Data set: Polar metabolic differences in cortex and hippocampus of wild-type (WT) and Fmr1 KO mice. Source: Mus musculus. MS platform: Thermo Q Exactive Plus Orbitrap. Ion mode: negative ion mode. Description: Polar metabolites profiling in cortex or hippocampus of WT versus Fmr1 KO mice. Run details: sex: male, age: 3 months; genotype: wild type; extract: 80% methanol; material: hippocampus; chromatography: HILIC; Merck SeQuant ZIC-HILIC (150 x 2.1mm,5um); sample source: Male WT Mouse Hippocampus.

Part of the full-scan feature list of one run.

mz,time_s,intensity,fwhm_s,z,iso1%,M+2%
214.073,8,4.4e4,6,-,-,-
121.028,9,2.3e5,7,-,-,-
134.046,9,5.5e4,16,-,-,-
110.043,15,4.2e4,37,-,-,-
121.028,17,2.2e5,9,-,-,-
139.974,21,3.3e4,67,-,-,-
137.939,23,3.7e4,60,-,-,-
91.029,24,3.2e5,20,-,-,-
115.075,24,3.0e5,7,-,-,-
123.055,24,1.7e5,44,-,-,-
82.040,24,1.4e5,29,-,-,-
100.039,24,4.2e4,19,-,-,-
89.013,24,3.9e4,15,-,-,-
146.054,24,3.3e4,26,-,-,-
134.035,25,2.4e5,29,1,8,-
105.045,25,2.2e5,29,-,-,-
90.008,25,2.1e5,31,-,-,-
148.051,25,2.0e5,19,-,-,-
110.035,25,9.4e4,32,-,-,-
174.078,25,6.1e4,15,-,-,-
188.057,25,4.7e4,13,-,-,-
97.039,25,4.5e4,44,-,-,-
174.066,25,4.5e4,26,-,-,-
155.035,25,4.1e4,6,-,-,-
211.073,25,4.0e4,10,-,-,-
214.072,25,3.9e4,7,-,-,-
176.082,25,3.7e4,16,-,-,-
158.035,25,3.4e4,9,-,-,-
140.045,25,3.3e4,7,-,-,-
135.030,25,3.2e4,7,-,-,-
151.061,25,3.1e4,12,-,-,-
162.077,30,4.8e4,15,-,-,-
196.062,30,4.7e4,10,-,-,-
179.056,30,3.2e4,18,-,-,-
115.075,34,2.8e5,10,1,10,-
91.029,36,2.9e5,6,-,-,-
121.028,36,2.6e5,7,-,-,-
99.019,36,7.6e4,32,-,-,-
214.073,36,3.3e4,10,-,-,-
129.091,39,3.0e5,19,-,-,-
134.046,40,4.1e4,6,-,-,-
113.060,40,3.1e4,10,-,-,-
115.075,42,3.0e5,6,-,-,-
91.029,42,2.4e5,6,-,-,-
121.051,42,1.7e5,26,-,-,-
131.035,42,1.7e5,7,-,-,-
149.046,42,5.8e4,19,-,-,-
165.077,42,3.9e4,12,-,-,-
130.086,43,1.1e5,12,-,-,-
91.029,46,1.5e5,4,-,-,-
109.039,49,3.1e5,9,-,-,-
212.093,49,3.6e4,13,-,-,-
134.046,50,6.0e4,15,-,-,-
90.008,52,1.8e5,26,-,-,-
162.959,52,3.1e4,37,-,-,-
115.075,53,2.9e5,13,-,-,-
91.029,53,2.8e5,6,-,-,-
120.055,53,2.0e5,26,-,-,-
150.066,53,1.5e5,10,-,-,-
82.040,53,1.3e5,16,-,-,-
138.066,53,8.4e4,13,-,-,-
184.062,53,4.8e4,7,-,-,-
162.077,53,3.8e4,15,-,-,-
158.071,53,3.7e4,20,-,-,-
94.003,53,3.7e4,6,-,-,-
138.030,53,3.6e4,6,-,-,-
174.078,53,3.6e4,13,-,-,-
225.089,53,3.4e4,9,-,-,-
115.075,58,2.9e5,10,-,-,-
123.044,59,1.3e5,20,-,-,-
148.051,63,1.1e5,9,-,-,-
160.051,63,4.1e4,9,-,-,-
158.046,63,3.2e4,7,-,-,-
107.035,66,2.8e5,6,-,-,-
115.075,71,2.8e5,6,-,-,-
116.927,72,1.5e5,16,-,-,-
83.024,75,3.2e5,10,-,-,-
91.029,75,1.2e5,4,-,-,-
134.046,77,4.7e4,28,-,-,-
172.062,77,3.2e4,7,-,-,-
90.008,78,1.8e5,6,-,-,-
145.051,80,1.8e5,10,-,-,-
91.029,80,1.7e5,6,-,-,-
131.035,80,9.6e4,10,-,-,-
124.050,80,7.1e4,6,-,-,-
96.055,80,4.1e4,10,-,-,-
198.078,80,4.0e4,7,-,-,-
149.046,80,3.7e4,7,-,-,-
108.055,80,3.7e4,7,-,-,-
123.901,81,3.8e4,19,-,-,-
747.520,84,3.2e5,13,1,50,-
807.500,84,1.7e5,14,-,-,-
89.618,84,1.4e5,13,-,-,-
781.479,84,1.3e5,9,-,-,-
878.500,84,1.1e5,10,-,-,-
886.602,84,8.7e4,14,1,55,-
91.395,84,8.6e4,14,-,-,-
793.514,84,7.5e4,7,1,69,-
795.530,84,7.2e4,7,-,-,-
784.514,84,7.0e4,10,-,-,-
